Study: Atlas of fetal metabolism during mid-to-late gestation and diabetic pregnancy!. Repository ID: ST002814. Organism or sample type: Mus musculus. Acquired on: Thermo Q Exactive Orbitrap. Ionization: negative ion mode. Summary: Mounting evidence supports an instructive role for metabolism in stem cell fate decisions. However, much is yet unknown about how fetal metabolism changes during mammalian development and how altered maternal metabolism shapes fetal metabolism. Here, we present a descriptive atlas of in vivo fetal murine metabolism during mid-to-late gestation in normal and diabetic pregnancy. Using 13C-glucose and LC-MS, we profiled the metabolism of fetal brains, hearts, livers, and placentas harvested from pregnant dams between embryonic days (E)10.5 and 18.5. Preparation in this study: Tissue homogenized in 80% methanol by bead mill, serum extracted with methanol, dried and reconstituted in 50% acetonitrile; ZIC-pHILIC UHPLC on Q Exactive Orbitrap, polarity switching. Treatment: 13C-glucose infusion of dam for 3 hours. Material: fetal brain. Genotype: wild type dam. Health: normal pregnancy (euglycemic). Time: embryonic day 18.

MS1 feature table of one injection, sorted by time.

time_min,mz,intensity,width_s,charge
11.02,252.4671,1.3e4,21,-
11.02,505.9449,1.2e4,14,-
11.02,521.9540,1.2e4,17,-
11.02,361.9723,1.1e4,48,-
11.02,235.0444,1.1e4,14,-
11.02,330.0378,1.1e4,90,-
11.02,308.0810,9.3e3,27,-
11.08,189.1230,2.6e4,20,-
11.08,238.9089,1.8e4,124,-
11.08,252.9229,1.8e4,69,-
11.08,338.0467,1.8e4,24,-
11.08,402.0536,1.7e4,14,-
11.08,326.0587,1.5e4,14,-
11.08,300.4565,1.4e4,27,-
11.08,314.9039,9.6e3,45,-
11.14,304.0594,1.1e5,20,-
11.14,370.0185,5.8e4,24,-
11.14,248.0220,4.9e4,31,1
11.14,286.0667,1.7e4,14,-
11.14,145.0125,9.9e3,55,-
11.20,230.5283,1.5e5,21,2
11.20,78.9574,9.0e4,76,-
11.20,464.0707,8.8e4,21,-
11.20,484.0463,4.7e4,17,1
11.20,231.5317,4.7e4,21,2
11.20,465.0739,4.4e4,17,-
11.20,251.0398,2.1e4,28,-
11.20,204.0317,1.8e4,27,-
11.20,486.0528,1.7e4,14,-
11.20,189.0715,1.6e4,24,-
11.20,368.9974,1.3e4,20,-
11.20,506.0269,1.2e4,14,-
11.20,201.9845,8.9e3,73,-
11.25,131.0808,1.3e5,27,1
11.25,422.0854,8.8e4,17,1
11.25,432.9685,3.0e4,24,-
11.25,180.9505,2.3e4,160,-
11.25,161.0072,1.5e4,17,-
11.25,116.9812,1.4e4,24,-
11.25,305.0465,1.4e4,14,-
11.25,185.0265,1.1e4,49,-
11.31,432.1235,3.4e4,21,-
11.31,260.8909,2.0e4,83,-
11.31,237.0901,1.8e4,503,-
11.31,253.0850,9.9e3,120,-
11.37,320.9764,4.7e4,17,-
11.37,136.9603,4.5e4,143,-
11.37,152.9253,2.8e4,140,-
11.37,411.0875,1.6e4,76,-
11.37,198.9160,1.4e4,127,-
11.37,240.8884,1.3e4,86,-
11.42,237.8697,2.0e5,28,-
11.42,234.8707,1.7e5,28,-
11.42,242.8714,1.2e5,24,-
11.42,239.8700,1.1e5,24,-
11.42,236.8689,1.1e5,24,-
11.42,162.8916,7.1e4,24,-
11.42,160.8909,4.3e4,28,-
11.42,159.8922,4.3e4,28,-
11.42,156.8931,3.6e4,28,-
11.42,318.8464,3.3e4,24,-
11.42,164.8937,2.9e4,28,-
11.42,161.8923,2.8e4,28,-
11.42,158.8914,2.4e4,28,-
11.42,316.8457,2.3e4,24,-
11.42,315.8466,2.2e4,21,-
11.42,312.8476,1.9e4,21,-
11.42,241.8688,1.5e4,24,-
11.42,314.8461,1.4e4,17,-
11.42,317.8466,1.2e4,21,-
11.42,72.9681,1.2e4,121,-
11.42,320.8488,1.1e4,21,-
11.48,302.0502,6.6e4,21,-
11.48,328.0567,2.2e4,103,-
11.48,174.9162,1.6e4,100,-
11.48,148.0315,1.1e4,96,-
11.48,235.8703,9.9e3,14,-
11.54,360.9688,1.0e5,24,-
11.54,168.9891,9.9e4,21,-
11.54,404.1289,3.2e4,18,-
11.54,382.9507,2.6e4,24,-
11.54,436.9635,2.1e4,21,-
11.54,458.9459,2.0e4,28,-
11.54,360.9568,1.5e4,14,-
11.54,184.9362,1.3e4,52,-
11.54,480.9283,1.2e4,14,-
11.60,237.0060,4.7e4,18,-
11.60,601.0071,4.2e4,18,-
11.60,582.0339,4.1e4,21,1
11.60,585.0438,3.3e4,18,-
11.60,289.0086,2.1e4,18,-
11.60,622.9894,2.0e4,14,-
11.60,182.9280,1.8e4,31,-
11.60,202.9413,1.3e4,49,-
11.66,565.9292,4.0e4,31,1
11.66,272.4697,1.6e4,24,-
11.66,187.1188,1.3e4,21,-
11.72,271.4715,1.2e5,28,2
11.72,159.1122,5.3e4,24,-
11.72,279.0713,1.6e4,24,-
